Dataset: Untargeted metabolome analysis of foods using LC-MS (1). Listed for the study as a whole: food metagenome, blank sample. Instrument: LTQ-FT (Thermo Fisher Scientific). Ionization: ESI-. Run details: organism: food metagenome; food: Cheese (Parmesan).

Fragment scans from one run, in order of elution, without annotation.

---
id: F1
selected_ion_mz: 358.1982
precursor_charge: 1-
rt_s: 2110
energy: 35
masses: [129.999, 166.013, 209.078, 210.121, 227.112, 229.215, 339.353, 340.261]
heights: [43, 71, 72, 33, 88, 27, 95, 999]

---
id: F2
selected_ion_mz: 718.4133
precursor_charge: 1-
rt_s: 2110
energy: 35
masses: [277.238, 489.442, 617.488, 630.587, 674.470, 675.475, 700.434]
heights: [56, 23, 45, 30, 999, 355, 42]

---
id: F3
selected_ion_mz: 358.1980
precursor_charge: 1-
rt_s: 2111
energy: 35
masses: [130.069, 166.092, 183.166, 209.092, 210.101, 227.166, 229.138, 339.197, 340.251]
heights: [29, 65, 27, 77, 32, 91, 21, 50, 999]

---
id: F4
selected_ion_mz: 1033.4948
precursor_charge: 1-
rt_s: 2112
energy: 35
masses: [600.444, 617.335, 669.532, 687.455, 819.493, 887.496, 900.240, 918.464, 950.536, 967.411, 968.519, 971.515, 973.583, 980.615, 985.455, 986.518, 991.612, 997.578, 998.532, 1003.487, 1015.518, 1016.554]
heights: [35, 291, 40, 189, 130, 58, 29, 114, 43, 71, 103, 58, 76, 40, 385, 45, 152, 77, 386, 324, 999, 535]

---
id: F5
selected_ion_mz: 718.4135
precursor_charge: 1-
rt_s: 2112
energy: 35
masses: [277.168, 489.432, 617.493, 630.518, 674.478, 675.472, 700.516]
heights: [52, 22, 38, 26, 999, 357, 47]

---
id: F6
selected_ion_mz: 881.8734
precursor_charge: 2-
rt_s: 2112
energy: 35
masses: [290.163, 673.334, 705.426, 714.435, 727.516, 736.417, 749.459, 799.409, 850.936, 859.998, 864.007, 1182.589, 1455.802, 1473.566]
heights: [55, 21, 21, 159, 50, 999, 54, 27, 106, 97, 31, 105, 23, 356]

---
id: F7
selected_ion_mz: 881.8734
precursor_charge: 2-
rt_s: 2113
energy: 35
masses: [290.172, 569.074, 714.432, 715.071, 727.445, 736.605, 749.663, 851.131, 860.124, 1182.535, 1183.636, 1473.557, 1474.611]
heights: [52, 21, 84, 45, 31, 999, 54, 108, 118, 70, 29, 301, 141]

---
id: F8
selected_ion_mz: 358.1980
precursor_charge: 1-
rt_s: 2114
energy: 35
masses: [130.039, 166.127, 183.100, 209.078, 210.038, 227.141, 229.180, 340.212]
heights: [36, 58, 20, 82, 24, 93, 24, 999]

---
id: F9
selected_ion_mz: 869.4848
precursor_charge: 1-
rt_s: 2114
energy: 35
masses: [468.338, 479.342, 496.375, 513.484, 564.321, 582.495, 624.470, 642.395, 713.478, 722.582, 809.772, 827.465, 834.568, 851.490, 852.566]
heights: [45, 45, 139, 56, 21, 94, 999, 120, 127, 30, 27, 210, 36, 140, 254]

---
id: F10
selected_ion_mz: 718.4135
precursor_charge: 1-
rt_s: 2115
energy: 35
masses: [277.192, 489.333, 617.555, 630.519, 674.467, 675.506, 700.481]
heights: [60, 32, 36, 36, 999, 377, 43]

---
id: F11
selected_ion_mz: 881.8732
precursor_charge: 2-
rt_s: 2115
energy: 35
masses: [290.189, 569.232, 714.439, 727.485, 736.396, 749.443, 799.595, 850.897, 851.609, 859.973, 1182.588, 1455.669, 1473.572]
heights: [55, 26, 154, 86, 999, 97, 22, 110, 26, 115, 77, 31, 412]

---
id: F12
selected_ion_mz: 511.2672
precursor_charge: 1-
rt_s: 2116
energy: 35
masses: [205.204, 233.168, 249.180, 261.253, 266.238, 328.305, 337.364, 398.396, 467.455, 493.320]
heights: [83, 37, 65, 999, 58, 25, 33, 22, 82, 66]
